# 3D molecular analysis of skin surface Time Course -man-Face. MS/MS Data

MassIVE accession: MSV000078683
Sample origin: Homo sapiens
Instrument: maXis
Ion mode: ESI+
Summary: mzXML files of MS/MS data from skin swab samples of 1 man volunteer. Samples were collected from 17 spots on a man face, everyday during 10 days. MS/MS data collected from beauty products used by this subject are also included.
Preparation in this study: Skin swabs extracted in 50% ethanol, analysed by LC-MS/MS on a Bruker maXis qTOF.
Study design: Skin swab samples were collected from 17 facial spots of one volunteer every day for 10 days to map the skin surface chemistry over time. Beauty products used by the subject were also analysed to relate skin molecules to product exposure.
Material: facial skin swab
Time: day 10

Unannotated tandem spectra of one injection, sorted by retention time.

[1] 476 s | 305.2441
S, above 20% of base peak: 305.244
M, 5-20%: 119.079; 141.055; 172.025; 238.101; 239.929; 248.246; 257.130; 263.126; 274.188; 289.250; 298.980; 303.127; 303.162; 303.193

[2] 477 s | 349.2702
S, above 20% of base peak: 347.252; 349.272
M, 5-20%: 118.906; 127.116; 135.951; 148.997; 196.870; 232.047; 241.064; 241.111; 282.807; 293.121; 301.204; 301.269; 306.244; 318.658; 322.882; 336.721; 346.277; 347.129; 347.177; 347.214
W, below 5%: 88.114; 248.971; 274.204; 305.265; 306.279

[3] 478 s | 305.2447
S, above 20% of base peak: 163.109; 247.247; 303.121; 305.243
M, 5-20%: 188.036; 190.187; 208.064; 213.061; 230.216; 303.239
W, below 5%: 154.066

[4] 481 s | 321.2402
S, above 20% of base peak: 153.129; 222.179; 237.125; 247.250; 255.059; 283.245; 321.242
M, 5-20%: 167.142; 181.156; 208.955; 251.158; 319.191; 319.231

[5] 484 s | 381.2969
S, above 20% of base peak: 230.993; 254.250; 315.221; 341.185; 379.278; 381.298
M, 5-20%: 95.901; 217.077; 328.342; 364.351

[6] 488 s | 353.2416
S, above 20% of base peak: 331.301; 332.299; 353.242
M, 5-20%: 128.975; 139.147; 142.099; 160.960; 203.130; 211.174; 240.077; 241.137; 241.173; 247.238; 266.267; 287.239; 293.135; 305.249; 310.129; 313.290; 314.293; 315.229; 329.291; 332.836; 343.143; 345.141; 350.795; 351.219; 351.261

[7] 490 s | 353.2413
S, above 20% of base peak: 111.085; 112.985; 129.078; 147.089; 178.089; 195.140; 217.810; 247.244; 268.960; 289.141; 290.896; 291.270; 295.275; 307.275; 313.288; 314.282; 331.310; 332.306; 338.089; 347.277; 350.258; 351.145; 351.175; 351.271; 353.239

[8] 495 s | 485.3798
S, above 20% of base peak: 485.380
M, 5-20%: 116.118; 117.088; 140.920; 143.009; 173.152; 173.170; 215.130; 223.219; 227.221; 231.206; 243.177; 255.174; 273.977; 307.991; 321.143; 335.258; 359.874; 371.240; 445.313; 446.321; 451.283; 451.807; 482.309; 482.365; 483.302; 483.351; 483.394

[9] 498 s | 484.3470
S, above 20% of base peak: 115.110; 119.138; 173.157; 174.156; 214.163; 215.014; 231.193; 234.036; 243.174; 265.141; 328.756; 369.262; 371.244; 388.278; 429.284; 429.323; 437.948; 445.317; 455.314; 467.391; 481.374; 481.746; 481.776; 482.252; 482.358; 484.340

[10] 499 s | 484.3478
S, above 20% of base peak: 173.141; 175.130; 185.132; 214.151; 215.126; 216.930; 232.193; 233.170; 243.183; 289.240; 304.773; 329.194; 347.279; 371.234; 404.905; 411.059; 422.325; 429.291; 430.268; 443.298; 465.290; 480.219; 480.878; 481.262; 481.359; 482.246; 482.375; 482.682

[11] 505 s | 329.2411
S, above 20% of base peak: 329.243
M, 5-20%: 211.981; 239.230; 251.086; 258.901; 259.125; 267.267; 268.272; 272.050; 286.287; 287.275; 304.297; 326.171
W, below 5%: 285.276; 311.740

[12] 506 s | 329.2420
S, above 20% of base peak: 158.963; 286.281; 326.073; 329.242
M, 5-20%: 202.937; 256.259; 264.196; 267.210; 267.268; 268.272; 270.886; 282.988; 285.275; 288.279; 304.294

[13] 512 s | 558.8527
S, above 20% of base peak: 524.357; 524.864; 525.364; 555.375; 556.877
M, 5-20%: 137.060; 180.068; 193.880; 243.180; 302.234; 355.245; 425.857; 447.301; 491.237; 491.885; 523.365; 524.148; 524.645; 524.932; 525.274; 525.850; 526.364; 528.823; 534.754; 556.248; 556.361; 556.393; 557.335

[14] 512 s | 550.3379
S, above 20% of base peak: 226.954; 537.339; 543.883; 550.338
M, 5-20%: 334.166; 453.956; 455.123; 481.370; 511.260; 514.519; 516.322; 524.344; 536.546; 547.384; 547.416; 547.584; 548.236; 548.381; 548.837

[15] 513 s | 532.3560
S, above 20% of base peak: 134.870; 153.166; 158.971; 185.040; 218.198; 226.939; 269.979; 309.029; 419.209; 461.334; 465.366; 466.053; 466.363; 475.289; 491.219; 495.839; 501.301; 505.154; 524.622; 528.614; 528.816; 529.322; 529.339; 529.429; 529.828; 530.350; 530.455; 530.845

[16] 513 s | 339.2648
S, above 20% of base peak: 109.103; 153.168; 158.966; 165.153; 271.171; 273.182; 289.276; 299.156; 299.195; 303.297; 321.314; 322.325; 327.160; 337.111; 337.185

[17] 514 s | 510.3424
S, above 20% of base peak: 510.343
M, 5-20%: 87.017; 155.069; 185.136; 187.054; 200.028; 226.955; 231.192; 231.220; 233.187; 243.180; 272.201; 315.271; 348.272; 453.287; 485.405; 487.325; 498.907; 499.325; 501.341; 506.806; 508.318
W, below 5%: 155.175; 214.149; 248.206; 456.321; 479.242; 492.570

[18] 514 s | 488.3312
S, above 20% of base peak: 488.330
M, 5-20%: 146.998; 158.967; 235.138; 294.936; 329.197; 337.943; 351.228; 352.901; 355.253; 419.096; 421.025; 423.246; 423.311; 427.757; 479.242; 486.348; 486.379
W, below 5%: 482.664

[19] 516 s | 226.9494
S, above 20% of base peak: 90.973; 158.965; 161.972; 210.105; 211.127; 225.088
M, 5-20%: 143.961; 161.018; 196.103
W, below 5%: 75.101

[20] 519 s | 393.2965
S, above 20% of base peak: 149.022; 167.035; 393.296
M, 5-20%: 76.983; 98.956; 118.037; 121.025; 135.879; 147.916; 150.028; 180.980; 248.764; 251.133; 253.967; 279.149; 323.125; 355.027; 367.762; 391.288
W, below 5%: 150.813; 151.145; 167.899; 349.283; 390.099

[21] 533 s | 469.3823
S, above 20% of base peak: 401.300; 469.384
M, 5-20%: 153.013; 213.008; 214.749; 306.763; 308.278; 312.130; 414.845; 427.292; 466.359; 467.025; 467.369

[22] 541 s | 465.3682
S, above 20% of base peak: 465.371
W, below 5%: 111.043; 158.967; 174.985; 226.955; 227.960; 234.214; 244.744; 250.765; 262.962; 280.926; 302.823; 326.218; 329.259; 362.932; 384.433; 395.726; 401.763; 425.772; 426.918; 430.004; 430.917; 431.913; 433.117; 439.265; 462.243; 462.349; 463.344

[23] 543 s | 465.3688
S, above 20% of base peak: 465.370
M, 5-20%: 156.856; 183.104; 197.189; 219.179; 226.955; 242.926; 348.306; 349.161; 377.155; 397.283; 422.125; 442.354; 462.388; 463.240
W, below 5%: 351.195; 362.780; 426.060; 429.381; 463.017; 463.377

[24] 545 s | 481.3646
S, above 20% of base peak: 237.153; 264.795; 298.925; 365.280; 366.283; 372.169; 441.307; 442.304; 478.863; 479.316; 481.371
M, 5-20%: 181.162; 204.847; 393.338; 407.305; 423.331; 426.692; 439.365; 441.529

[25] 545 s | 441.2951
S, above 20% of base peak: 158.964; 185.902; 226.952; 288.133; 371.152; 374.230; 438.331; 439.227; 439.494
M, 5-20%: 254.939; 422.026

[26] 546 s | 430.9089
S, above 20% of base peak: 226.952
M, 5-20%: 135.001; 158.961; 161.026; 177.054; 215.154; 227.807; 294.929; 413.398; 429.281; 429.320
W, below 5%: 90.993; 161.175; 162.050; 226.822; 295.340; 365.137

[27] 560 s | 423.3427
S, above 20% of base peak: 423.344
M, 5-20%: 241.762; 322.302; 347.191; 357.396; 359.269; 384.169; 385.176; 395.446; 421.219; 421.260; 421.317
W, below 5%: 217.848

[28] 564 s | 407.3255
S, above 20% of base peak: 226.961; 227.078; 251.175; 291.152; 294.951; 360.290; 400.380; 405.217; 405.249
M, 5-20%: 227.897; 367.104

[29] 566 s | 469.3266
S, above 20% of base peak: 204.936; 274.142; 289.128; 298.351; 358.091; 359.825; 378.156; 444.885; 464.273; 466.179; 466.282; 466.378; 467.369; 469.331
M, 5-20%: 300.079; 385.026

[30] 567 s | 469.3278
S, above 20% of base peak: 229.046; 381.321; 399.194; 467.292; 469.330
M, 5-20%: 265.956; 317.903; 333.672; 336.927; 352.300; 363.137; 407.813; 419.251; 464.938; 465.801; 466.157; 466.386; 467.378; 467.541

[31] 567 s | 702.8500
S, above 20% of base peak: 158.965; 226.949; 362.932; 430.916; 566.886
M, 5-20%: 90.978; 251.172; 301.208; 363.918; 430.826; 431.918; 498.899; 564.494; 595.722; 633.439; 669.468; 669.509; 669.969; 670.470; 682.775; 683.938; 684.599; 688.699; 689.937; 700.457; 700.780; 701.059; 702.849

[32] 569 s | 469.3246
S, above 20% of base peak: 418.416; 444.533; 467.316; 469.328
M, 5-20%: 156.951; 277.169; 336.923; 341.222; 402.282; 404.308; 429.311; 450.393; 457.215; 463.544; 466.368; 466.411; 466.527; 467.361; 467.538
W, below 5%: 301.222; 307.912; 433.370; 438.519

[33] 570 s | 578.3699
S, above 20% of base peak: 578.372
M, 5-20%: 164.913; 165.141; 268.960; 308.288; 335.200; 376.883; 413.180; 431.917; 444.343; 447.719; 472.222; 498.889; 503.335; 529.072; 549.743; 575.317; 575.489; 576.387; 576.483
W, below 5%: 325.319; 575.556; 576.592

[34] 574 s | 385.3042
S, above 20% of base peak: 136.107; 249.902; 254.133; 273.201; 296.913; 315.894; 383.244; 385.304
M, 5-20%: 383.403

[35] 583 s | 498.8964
S, above 20% of base peak: 226.949; 294.939; 430.925
M, 5-20%: 158.963; 162.938; 188.987; 215.119; 226.083; 227.960; 228.080; 228.953; 261.183; 295.949; 297.780; 318.140; 320.042; 329.251; 362.930; 362.983; 429.327; 437.182; 479.739; 496.383; 496.451; 497.321; 497.374
W, below 5%: 296.083

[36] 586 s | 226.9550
S, above 20% of base peak: 158.963; 159.967; 209.108

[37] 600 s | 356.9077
S, above 20% of base peak: 175.037; 194.021; 288.921; 291.128
M, 5-20%: 220.923; 226.958; 263.947; 277.885; 289.801; 291.301; 310.224; 317.980; 319.188; 333.908; 337.376; 340.865; 341.880; 355.181
